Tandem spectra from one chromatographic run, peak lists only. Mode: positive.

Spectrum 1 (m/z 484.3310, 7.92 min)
strong (>30%): 311.2931 312.2958
medium (5-30%): 89.0578 133.0803 143.0901 144.0749 178.1128 188.1008 214.1687 267.2702 423.1431 481.3521 482.3680 482.5306
weak (<5%): 103.0739 115.0726 115.1100 124.0749 233.1762 256.2630 264.1784 343.7463 380.4417 445.2574 482.8095

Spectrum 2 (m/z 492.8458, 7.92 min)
strong (>30%): 311.2937
medium (5-30%): 89.0580 133.0848 177.1107 312.2963

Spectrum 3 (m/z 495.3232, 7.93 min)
strong (>30%): 311.2932 495.3235
medium (5-30%): 89.0573 133.0833 177.1101 312.2972
weak (<5%): 155.0973 313.3029

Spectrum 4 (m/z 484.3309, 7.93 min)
strong (>30%): 311.2918
medium (5-30%): 87.0414 95.0830 166.0868 177.1124 188.1046 249.2487 267.2710 312.2968 313.2964
weak (<5%): 89.0577 312.2508

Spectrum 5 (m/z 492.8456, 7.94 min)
strong (>30%): 311.2934
medium (5-30%): 89.0590 124.0791 133.0843 177.1063 312.2964 484.8359
weak (<5%): 83.0850 144.0748 297.2746

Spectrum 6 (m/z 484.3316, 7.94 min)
strong (>30%): 311.2931 312.2964
medium (5-30%): 89.0574 109.0995 133.0831 144.0749 166.0841 313.2917
weak (<5%): 83.0832 97.1003 173.1465 177.1065 351.1920

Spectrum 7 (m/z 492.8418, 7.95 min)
strong (>30%): 311.2924
medium (5-30%): 89.0584 133.0838 177.1098 199.1280 221.1343 297.2817 312.2951
weak (<5%): 115.1107 124.0794 144.0725 227.1959 459.2819

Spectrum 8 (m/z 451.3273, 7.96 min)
strong (>30%): 311.2923
medium (5-30%): 89.0572 95.0838 133.0844 134.0853 171.1391 177.1115 221.1340 312.2975
weak (<5%): 119.0840 184.1735 227.1945 265.1596

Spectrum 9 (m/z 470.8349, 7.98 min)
strong (>30%): 311.2923
medium (5-30%): 80.0555 87.0450 89.0571 90.0636 112.1217 117.0883 149.1336 173.1501 225.1791 265.1524 267.2630 283.2694 289.2856 298.1910 311.3560 312.2965 327.1999 468.3036 469.0899
weak (<5%): 119.0839 124.0777 163.1488 233.1686 431.8020

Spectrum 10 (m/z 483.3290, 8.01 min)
strong (>30%): 483.3319
medium (5-30%): 89.0585 133.0830 166.0853 173.1521 243.1685 311.2971 312.2929 319.1181 330.0462 377.2165 480.1419 481.3476
weak (<5%): 221.1326 231.9641 267.2632 409.3172 477.3065 480.5558

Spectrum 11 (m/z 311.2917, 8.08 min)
strong (>30%): 311.2925
weak (<5%): 83.0834 85.1002 95.0840 97.0928 111.0803 163.1432 209.1188 255.1063 309.2367

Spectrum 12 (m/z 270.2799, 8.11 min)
strong (>30%): 270.2776
weak (<5%): 233.2097

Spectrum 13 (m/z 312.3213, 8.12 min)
strong (>30%): 312.3255
medium (5-30%): 85.0999 105.0529 124.0220 143.1162 220.2530 256.2585 270.2781 271.2834 291.0638 309.0524 310.3130
weak (<5%): 83.0838 253.2507 257.2436 310.2798

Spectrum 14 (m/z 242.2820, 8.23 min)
strong (>30%): 242.2826
weak (<5%): 86.1034 142.1547 166.1272 177.1633 193.0724

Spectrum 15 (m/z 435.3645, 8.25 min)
strong (>30%): 98.9826 311.2927
medium (5-30%): 116.9923 133.0848 268.1678 312.2955 433.2993
weak (<5%): 267.1577 418.3625

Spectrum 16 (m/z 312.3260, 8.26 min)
strong (>30%): 312.3224
medium (5-30%): 112.0308 268.3014 270.2499 270.2786 271.2826 310.2689
weak (<5%): 137.1342 212.8791 229.1904 273.9338 276.2818

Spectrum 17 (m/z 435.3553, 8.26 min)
strong (>30%): 98.9825 311.2948
medium (5-30%): 267.1709 312.2973 433.2986

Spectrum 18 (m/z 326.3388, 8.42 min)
strong (>30%): 326.3401
medium (5-30%): 126.9633 182.1155 284.2985 285.2996 324.3200
weak (<5%): 97.0988 108.0913 215.8779 282.3091 286.2771 286.3019 292.1989 324.3626

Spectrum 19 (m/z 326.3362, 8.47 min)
strong (>30%): 284.2932 326.3374
medium (5-30%): 84.0785 98.1095 177.1097 238.2913 285.2885 286.3095 324.3312
weak (<5%): 83.0822 137.0540 146.1016 193.0334 283.3219

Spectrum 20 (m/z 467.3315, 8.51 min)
strong (>30%): 107.0689 133.0872 177.1170 223.1881 227.2080 284.8014 411.2284 465.2433
medium (5-30%): 107.0859 155.1760 239.1429 242.2441 271.3188 359.2975 361.0249 402.3214 422.3543 444.7307 449.4243 465.2835 465.3707

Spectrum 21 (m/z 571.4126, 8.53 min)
strong (>30%): 115.1090 569.4026
medium (5-30%): 117.0884 173.1526 185.1321 214.1554 227.1984 233.1709 275.1117 289.2387 568.5668 571.4124
weak (<5%): 231.1932 243.1743 272.6960 521.4120

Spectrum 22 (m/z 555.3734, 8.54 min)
strong (>30%): 86.0587 87.0434 117.0908 121.0982 144.0965 157.1181 166.1238 175.1376 227.1987 283.2844 535.4557
medium (5-30%): 76.0729 88.0631 121.0616 162.9064 170.1183 183.1987 186.1232 187.1393 233.1725 291.1978 299.3087 351.3110 440.4005 480.2437 546.3976 553.3610 553.8468

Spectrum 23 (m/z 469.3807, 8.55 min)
strong (>30%): 469.3825
medium (5-30%): 466.4941 466.5342 467.3368 467.5018 467.5388
weak (<5%): 82.9430 84.0886 87.0460 147.0988 177.1111 196.0373 246.2223 256.2555 291.2748 299.2531 305.2424 402.0622 407.1926 466.3658 467.2575

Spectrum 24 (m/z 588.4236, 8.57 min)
strong (>30%): 227.2006 585.4335 586.4366
medium (5-30%): 87.0428 88.0457 99.0783 103.0681 123.1106 131.0699 150.0948 207.1235 228.2046 233.1737 289.1466 291.1690 309.3126 311.2850 339.3188 401.3331 445.2755 448.8074 460.3803 475.9901 585.3652 586.0518 586.3075 586.8979 588.4319

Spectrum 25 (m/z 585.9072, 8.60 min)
strong (>30%): 227.1995
medium (5-30%): 81.0281 86.0546 89.0615 99.0770 114.0505 117.0864 130.0968 131.0880 177.1187 228.2040 271.2322 301.1535 304.2123 309.9528 345.3549 345.7317 350.2705 387.2464 416.9470 420.2929 558.0204 569.4236 571.7874 582.4052 582.9022 583.9337 585.9095

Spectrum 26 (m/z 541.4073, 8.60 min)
strong (>30%): 541.4117
medium (5-30%): 87.0429 133.1048 141.1295 145.0845 160.1377 175.1270 191.1434 199.1384 200.1204 227.2025 256.2595 281.2943 282.2586 282.2884 283.2825 284.3034 299.3201 301.0435 311.2962 313.2914 375.2183 413.1982 537.2197 538.2476 538.5423 539.4396 539.5540

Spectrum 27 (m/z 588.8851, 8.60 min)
strong (>30%): 227.1968 588.8929
medium (5-30%): 115.1103 117.0878 133.0845 134.0926 173.1472 199.1306 199.1695 228.2042 233.1715 235.1567 255.2374 267.1645 279.1902 279.6967 310.3133 311.2845 327.3320 529.3551 534.8922 585.4182 585.9054 586.0410 586.4366 586.9127
weak (<5%): 87.0413 99.0772

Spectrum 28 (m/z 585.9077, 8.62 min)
strong (>30%): 227.1982 585.9149
medium (5-30%): 78.9403 87.0413 93.0681 103.0382 115.0722 115.1096 171.0765 175.1278 177.1650 186.7908 215.1226 228.2034 233.1743 283.2317 312.2029 323.2205 337.2253 394.2188 410.1972 525.3678 558.0116 582.3478 582.8856 583.3926 583.4600 583.9478

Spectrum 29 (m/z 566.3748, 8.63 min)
strong (>30%): 227.1967 282.2758 310.3159 566.3698
medium (5-30%): 82.0322 89.0583 117.0643 117.0896 137.0899 141.1270 199.1792 221.1337 228.2070 255.1543 255.2310 283.2851 284.2658 309.3266 311.3120 327.3392 334.1830 347.2869 359.2777 378.2604 401.2887 417.2559 468.6731 564.4081

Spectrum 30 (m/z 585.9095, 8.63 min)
strong (>30%): 227.1982
medium (5-30%): 89.0580 117.0900 124.0842 135.1093 144.1032 301.1997 323.2034 403.3026 496.3230 558.0165 585.9080
weak (<5%): 115.0754 156.1469 157.1246 250.1766 275.7100 345.2277 575.1592 582.8788

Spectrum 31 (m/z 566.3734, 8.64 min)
strong (>30%): 227.1982 566.3733
medium (5-30%): 117.0541 228.2041 282.2827 283.2786 310.3195 312.2885 563.8857 564.3843
weak (<5%): 86.1015 87.0393 117.0880 176.8746 181.1614 188.0904 190.8992 199.1692 214.1246 257.1670 258.8034 285.1281 327.3308 331.2371 345.2194 464.2961 526.4088 529.4921

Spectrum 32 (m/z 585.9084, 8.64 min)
strong (>30%): 227.2013 585.9089
medium (5-30%): 89.0575 101.0985 107.0840 115.1096 117.0512 117.0921 172.1163 173.1497 175.1326 191.7971 199.1619 199.1801 213.1775 228.2001 230.1586 233.1716 255.2214 269.9370 288.2019 307.8664 309.9332 323.2283 360.2752 463.2279 488.2913 583.3945

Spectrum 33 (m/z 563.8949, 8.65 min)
strong (>30%): 227.1997
medium (5-30%): 115.0726 116.1070 183.1735 191.1786 199.1714 228.2000 229.2054 255.2028 282.2786 283.2625 299.2932 301.1940 310.3112 311.2884 323.2125 393.0784 407.3003 416.1576 445.2560 510.1598 515.3160 561.2234 561.2788 561.3297 561.3713 562.3309 563.8917

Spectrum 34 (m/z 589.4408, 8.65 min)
strong (>30%): 86.0565 115.0747 115.1094 117.0882 157.1236 173.1182 173.1519 175.1294 227.1985 233.1708 310.3090 311.2861 339.3203 355.2614 585.9149 586.0375 586.3978 587.4157
medium (5-30%): 87.0380 269.1426 309.3249 310.2785 371.9760 551.8695 573.4474 586.4350 586.9109 587.5312

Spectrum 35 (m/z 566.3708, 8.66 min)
strong (>30%): 227.1991 566.3736
medium (5-30%): 117.0830 228.2007 282.2827 283.2632 310.3077 563.9004
weak (<5%): 165.1582 183.1795 190.8979 193.1141 245.8429 256.2402 283.2932 293.1850 305.1362 309.3369 311.2906 312.3150 327.3047 395.3307 401.3822 491.3694 553.4185 563.3470 563.4080 564.5087

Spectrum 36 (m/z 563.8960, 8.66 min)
strong (>30%): 227.1959 282.2765 310.3089
medium (5-30%): 89.0580 99.0761 101.0561 117.0879 124.0801 133.0859 187.1239 199.1657 208.1406 211.1574 228.2001 257.0410 283.2533 299.3056 306.2896 311.2917 311.3156 327.3318 345.2191 515.3231 555.8882 561.3259 561.3711 562.3321 563.8994

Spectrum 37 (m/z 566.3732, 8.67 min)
strong (>30%): 227.1998 566.3708
medium (5-30%): 117.0519 117.0870 126.1358 137.1009 185.1330 188.1265 191.0204 199.1710 228.2001 233.1706 265.2505 282.2795 283.2794 299.2938 310.3054 334.1873 437.8675 544.3789 563.3812 563.8882 564.4014
weak (<5%): 109.0992 162.9048 201.1141 256.2390 323.7160

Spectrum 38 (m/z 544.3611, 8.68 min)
strong (>30%): 227.1980 544.3624
medium (5-30%): 117.0890 157.1166 165.1576 175.1301 177.1100 186.9645 203.1314 228.2027 233.1682 255.2276 323.7780 335.1771 341.1916 350.7785 375.2404 376.3518 468.3135 487.3660 506.5531 532.8744 541.3904
weak (<5%): 89.0568 171.1297 285.9619 291.2173 428.2467

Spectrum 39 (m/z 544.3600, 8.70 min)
strong (>30%): 544.3568
medium (5-30%): 81.0279 87.0387 99.0819 171.1362 172.1397 178.0815 186.1255 199.1653 200.2359 227.1987 229.1913 233.1717 252.0941 273.1854 283.2603 287.1667 351.2251 494.0129 541.4094 542.4147 542.4579
weak (<5%): 130.0489 157.1193 541.2700 541.8574

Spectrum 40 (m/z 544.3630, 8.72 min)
strong (>30%): 544.3614
medium (5-30%): 117.0891 123.0786 131.0666 175.1319 177.1072 227.2023 228.2056 244.1663 247.8293 257.1737 267.9377 283.2636 284.2581 298.2794 333.2016 396.2585 495.8248 504.3191 527.2254 532.5046 541.5404 542.2445 542.3667
weak (<5%): 99.0773 385.8624 490.3263 505.3304

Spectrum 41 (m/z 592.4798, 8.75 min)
strong (>30%): 86.0574 97.0991 117.0874 157.1167 171.1373 199.1640 227.1972 310.3058 311.2982 407.2899 590.3818 592.4831
medium (5-30%): 87.0582 116.1112 144.1078 172.1399 173.1488 175.1300 176.1265 189.1496 203.1218 228.2037 233.1696 255.2326 283.2694 327.3366 407.2427 589.3722

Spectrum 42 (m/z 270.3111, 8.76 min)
strong (>30%): 270.3131
medium (5-30%): 107.0572 151.0805 251.1969

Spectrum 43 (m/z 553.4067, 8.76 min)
strong (>30%): 553.3989
medium (5-30%): 87.0403 87.0792 119.0888 147.0665 157.0965 175.1323 207.1180 208.9141 212.7822 216.1330 227.2004 249.8806 249.9953 282.2733 290.7127 291.2224 296.2604 311.2958 320.2526 339.3178 371.2325 550.5725 550.6382 551.3740 551.6337 551.7040 551.8804

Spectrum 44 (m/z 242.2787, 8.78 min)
strong (>30%): 242.2811
medium (5-30%): 85.0979
weak (<5%): 99.0798 113.0599 153.9255 198.1072 216.1208

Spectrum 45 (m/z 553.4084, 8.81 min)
strong (>30%): 553.4108
medium (5-30%): 81.0712 99.0755 171.1322 185.1336 217.1575 221.1397 223.0655 233.1713 253.2213 261.1654 261.2495 271.2578 273.1874 285.2502 290.1704 327.2187 532.3657 532.8552 550.6316 551.3024 551.3706 551.4254 551.5124 551.6356 551.7082
weak (<5%): 207.0315 232.9675

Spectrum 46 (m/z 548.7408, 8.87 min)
strong (>30%): 117.0896 175.1323
medium (5-30%): 98.9818 108.0856 112.1096 115.0766 118.0925 121.0683 146.1063 157.1196 166.1254 195.1407 198.9072 215.1640 233.1758 253.1896 256.2673 310.0093 349.2439 350.1632 402.2071 425.3131 546.4940
weak (<5%): 162.0737 366.2188 457.1967 533.4969 545.3261

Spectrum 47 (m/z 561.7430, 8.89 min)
strong (>30%): 190.8987 281.2978 282.2746 310.3117 559.3865
medium (5-30%): 124.0829 137.1058 137.1345 139.0313 175.1269 176.1351 186.1183 229.1536 273.1415 273.1854 299.3040 311.2899 311.3170 327.3381 342.2184 358.2772 447.2885 467.3047 515.3342 534.3788 559.3339 559.4634 559.5266

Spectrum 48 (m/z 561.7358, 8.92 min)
strong (>30%): 282.2768 310.3072 559.3782
medium (5-30%): 81.0285 87.0417 89.0598 97.0628 111.9120 117.0890 119.0887 145.0796 173.1098 175.1281 186.1209 227.1760 233.1689 244.1618 265.8631 273.1886 281.2881 283.2733 291.2143 299.3044 309.3266 327.3325 360.2616 439.3615 559.5162

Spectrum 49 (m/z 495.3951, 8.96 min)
strong (>30%): 98.9826
medium (5-30%): 87.0432 116.9921 223.0014 229.0789 239.0711 240.9467 242.2766 267.1412 267.1712 269.1765 385.2202 420.2352 435.3640 453.3602 455.0616 455.2810 457.2714 457.3367 465.3824 479.3958 493.5318
weak (<5%): 171.0088 475.3909 493.2385

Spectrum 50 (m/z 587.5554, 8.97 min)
strong (>30%): 87.0415 112.0308 115.0709 117.0878 124.0719 128.0724 176.1290 176.7909 189.1284 199.1685 215.1401 224.1565 229.1366 252.1907 255.2299 289.9487 312.2943 333.2763 353.3354 361.1371 401.1927 419.1165 493.9950 558.0182 570.4227 585.4114 585.4747 586.0466

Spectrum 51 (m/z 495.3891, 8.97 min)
strong (>30%): 98.9820
medium (5-30%): 116.9944 267.1671 316.2868 364.9915 435.3466 457.3284
weak (<5%): 100.8750 155.1389 284.1642 331.2426 338.8373 400.7831 405.7608 492.5596

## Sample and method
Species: Homo sapiens
Acquired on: maXis impact HD
Preparation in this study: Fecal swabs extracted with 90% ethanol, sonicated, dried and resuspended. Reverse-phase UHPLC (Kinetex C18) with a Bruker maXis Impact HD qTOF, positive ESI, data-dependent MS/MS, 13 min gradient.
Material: stool (fecal swab)
Method: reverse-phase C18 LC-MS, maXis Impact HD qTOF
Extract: 90% ethanol-water
Study: American Gut Phase 1 - Metabolomics
